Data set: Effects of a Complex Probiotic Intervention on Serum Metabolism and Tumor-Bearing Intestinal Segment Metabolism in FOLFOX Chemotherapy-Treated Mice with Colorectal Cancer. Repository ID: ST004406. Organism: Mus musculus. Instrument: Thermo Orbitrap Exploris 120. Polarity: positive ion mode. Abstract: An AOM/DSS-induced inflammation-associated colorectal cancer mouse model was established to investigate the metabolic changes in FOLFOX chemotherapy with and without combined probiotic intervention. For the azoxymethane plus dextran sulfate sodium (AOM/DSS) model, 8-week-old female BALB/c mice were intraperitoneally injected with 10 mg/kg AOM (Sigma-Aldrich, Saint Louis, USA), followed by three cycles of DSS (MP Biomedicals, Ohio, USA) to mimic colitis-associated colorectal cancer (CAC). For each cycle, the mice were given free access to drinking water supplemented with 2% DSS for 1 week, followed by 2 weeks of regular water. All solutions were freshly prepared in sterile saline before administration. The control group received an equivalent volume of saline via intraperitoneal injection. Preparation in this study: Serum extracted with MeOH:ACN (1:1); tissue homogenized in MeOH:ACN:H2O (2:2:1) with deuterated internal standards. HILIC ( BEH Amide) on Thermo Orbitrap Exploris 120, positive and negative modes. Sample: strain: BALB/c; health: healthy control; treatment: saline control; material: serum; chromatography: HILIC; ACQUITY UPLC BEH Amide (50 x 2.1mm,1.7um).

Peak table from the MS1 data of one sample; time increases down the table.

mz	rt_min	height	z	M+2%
724.527	0.31	2.7e6	-	-
839.635	0.31	2.3e6	-	-
750.541	0.31	2.2e6	1	-
850.668	0.31	1.5e6	-	-
721.595	0.31	1.4e6	-	-
826.627	0.31	1.3e6	-	-
87.398	0.31	1.3e6	-	-
854.569	0.31	1.2e6	-	-
823.643	0.31	1.1e6	-	-
90.403	0.31	1.0e6	-	-
766.611	0.31	9.7e5	-	-
816.642	0.32	2.9e6	-	-
848.559	0.32	2.9e6	1	-
754.574	0.32	2.7e6	1	-
87.625	0.32	1.6e6	-	-
829.556	0.32	1.5e6	-	-
728.560	0.32	1.1e6	-	-
794.567	0.32	1.0e6	1	-
87.736	0.32	9.8e5	-	-
804.593	0.32	9.6e5	-	-
802.670	0.32	9.4e5	-	-
826.672	0.32	8.6e5	-	-
809.651	0.33	2.8e6	-	-
805.626	0.33	2.7e6	-	-
780.591	0.33	2.5e6	1	-
78.175	0.33	2.2e6	-	-
251.185	0.33	2.0e6	-	-
757.624	0.33	1.4e6	-	-
717.592	0.33	9.4e5	-	-
78.287	0.33	9.4e5	-	-
835.663	0.33	8.3e5	1	-
90.410	0.33	8.0e5	-	-
730.576	0.33	7.8e5	-	-
675.545	0.33	5.6e5	-	-
273.167	0.33	5.4e5	-	-
90.186	0.33	4.8e5	-	-
535.036	0.33	4.7e5	-	-
140.002	0.33	4.6e5	-	-
140.118	0.33	4.1e5	-	-
90.521	0.33	3.9e5	-	-
725.560	0.35	1.2e6	-	-
259.152	0.35	1.1e6	-	-
741.531	0.35	9.5e5	-	-
902.813	0.35	8.3e5	-	-
833.653	0.35	4.9e5	-	-
848.768	0.35	3.5e5	-	-
298.274	0.35	3.4e5	-	-
172.133	0.36	1.5e6	-	-
435.395	0.36	1.2e6	1	-
90.091	0.36	5.5e5	-	-
122.081	0.36	5.4e5	-	-
186.149	0.36	3.7e5	-	-
877.805	0.36	3.4e5	-	-
275.126	0.36	2.8e5	-	-
446.400	0.36	2.4e5	-	-
193.143	0.37	4.1e5	-	-
347.222	0.37	4.0e5	-	-
628.196	0.37	3.6e5	-	-
776.233	0.37	3.2e5	-	-
581.240	0.37	2.5e5	-	-
685.205	0.37	2.5e5	-	-
148.060	0.37	2.4e5	-	-
703.216	0.37	2.3e5	-	-
704.213	0.37	2.1e5	-	-
109.101	0.37	2.0e5	-	-
184.060	0.38	2.9e6	-	-
316.145	0.38	1.6e6	-	-
114.066	0.38	1.0e6	-	-
314.129	0.38	8.1e5	-	-
99.092	0.38	7.7e5	-	-
356.265	0.38	7.7e5	-	-
298.086	0.38	6.8e5	-	-
419.243	0.38	5.7e5	-	-
339.238	0.38	4.9e5	-	-
299.118	0.38	4.9e5	-	-
570.458	0.38	4.5e5	-	-
303.178	0.38	4.4e5	-	-
144.081	0.38	4.3e5	-	-
132.102	0.38	3.9e5	-	-
584.474	0.38	3.3e5	-	-
349.201	0.38	3.0e5	-	-
99.055	0.38	2.8e5	-	-
235.108	0.38	2.6e5	-	-
84.081	0.38	2.6e5	-	-
220.108	0.39	1.8e6	-	-
245.136	0.39	1.7e6	-	-
146.060	0.39	1.7e6	-	-
157.076	0.39	1.6e6	-	-
137.071	0.39	1.3e6	-	-
86.096	0.39	1.2e6	-	-
381.312	0.39	1.1e6	-	-
298.223	0.39	1.1e6	-	-
179.128	0.39	1.0e6	-	-
103.075	0.39	6.3e5	-	-
148.039	0.39	5.9e5	-	-
313.145	0.39	5.3e5	-	-
132.044	0.39	5.2e5	-	-
614.484	0.39	4.3e5	-	-
147.102	0.39	4.2e5	-	-
147.055	0.39	4.0e5	-	-
526.432	0.39	3.4e5	-	-
369.352	0.39	3.3e5	-	-
628.500	0.39	3.2e5	-	-
658.511	0.39	3.0e5	-	-
311.129	0.39	2.6e5	-	-
332.140	0.39	2.2e5	-	-
156.068	0.39	2.1e5	-	-
672.527	0.39	2.1e5	-	-
496.421	0.39	2.0e5	-	-
233.129	0.40	2.2e6	-	-
117.102	0.40	2.1e6	-	-
315.161	0.40	2.1e6	-	-
172.063	0.40	1.7e6	-	-
342.249	0.40	1.6e6	-	-
88.076	0.40	1.6e6	-	-
172.087	0.40	1.5e6	-	-
284.207	0.40	1.5e6	-	-
219.076	0.40	1.4e6	-	-
165.091	0.40	1.2e6	-	-
321.243	0.40	1.2e6	-	-
114.091	0.40	1.1e6	-	-
159.092	0.40	1.1e6	-	-
325.223	0.40	9.0e5	-	-
345.243	0.40	8.7e5	-	-
187.087	0.40	3.8e5	-	-
221.092	0.41	2.9e6	1	-
757.564	0.41	2.8e6	-	-
327.232	0.41	2.2e6	-	-
231.120	0.41	1.6e6	-	-
328.234	0.41	1.4e6	-	-
295.227	0.41	1.2e6	-	-
277.216	0.41	1.1e6	-	-
742.538	0.41	8.5e5	-	-
174.055	0.41	6.8e5	-	-
212.165	0.41	4.1e5	-	-
292.227	0.41	2.8e5	-	-
359.151	0.42	1.6e6	-	-
253.165	0.42	1.5e6	-	-
627.536	0.42	9.9e5	-	-
165.112	0.42	9.6e5	-	-
329.140	0.42	6.6e5	-	-
185.071	0.42	6.3e5	-	-
174.149	0.42	5.9e5	-	-
907.531	0.42	4.3e5	-	-
905.590	0.42	2.6e5	-	-
176.071	0.42	2.3e5	-	-
354.264	0.44	2.0e6	-	-
317.211	0.44	1.5e6	1	-
325.145	0.44	1.3e6	-	-
382.295	0.44	9.9e5	-	-
207.076	0.44	7.5e5	-	-
145.076	0.44	6.8e5	-	-
233.092	0.44	5.9e5	-	-
299.201	0.44	3.9e5	-	-
240.181	0.45	2.9e6	-	-
722.555	0.45	2.8e6	-	-
807.638	0.45	2.6e6	-	-
290.269	0.45	2.6e6	-	-
281.175	0.45	2.1e6	-	-
689.560	0.45	2.1e6	1	12
170.071	0.45	1.2e6	-	-
233.079	0.45	1.1e6	-	-
212.149	0.45	9.0e5	-	-
990.703	0.45	8.1e5	1	-
263.164	0.45	6.5e5	-	-
89.060	0.46	1.4e6	-	-
78.175	0.46	1.2e6	-	-
193.122	0.46	1.0e6	-	-
757.626	0.46	9.0e5	-	-
173.078	0.46	8.8e5	-	-
133.086	0.46	6.8e5	-	-
168.123	0.46	6.7e5	-	-
126.074	0.46	5.9e5	-	-
78.287	0.46	4.7e5	-	-
835.664	0.46	3.5e5	1	-
118.086	0.46	3.2e5	-	-
1003.686	0.46	1.8e5	-	-
676.548	0.46	1.8e5	-	-
262.238	0.47	2.9e6	-	-
239.149	0.47	2.9e6	-	-
785.654	0.47	2.6e6	-	-
799.671	0.47	2.3e6	-	-
450.379	0.47	2.0e6	-	-
729.593	0.47	1.5e6	-	-
809.654	0.47	1.3e6	-	-
431.315	0.47	1.0e6	-	-
256.176	0.47	7.6e5	-	-
275.126	0.47	6.9e5	-	-
331.156	0.47	5.6e5	-	-
90.410	0.47	5.4e5	-	-
261.131	0.47	5.4e5	-	-
593.477	0.47	5.4e5	-	-
581.240	0.47	4.8e5	-	-
759.644	0.47	4.7e5	-	-
638.535	0.47	3.2e5	-	-
90.186	0.47	2.9e5	-	-
426.358	0.47	2.6e5	-	-
748.582	0.47	2.6e5	-	-
90.521	0.47	2.4e5	-	-
748.618	0.47	2.2e5	-	-
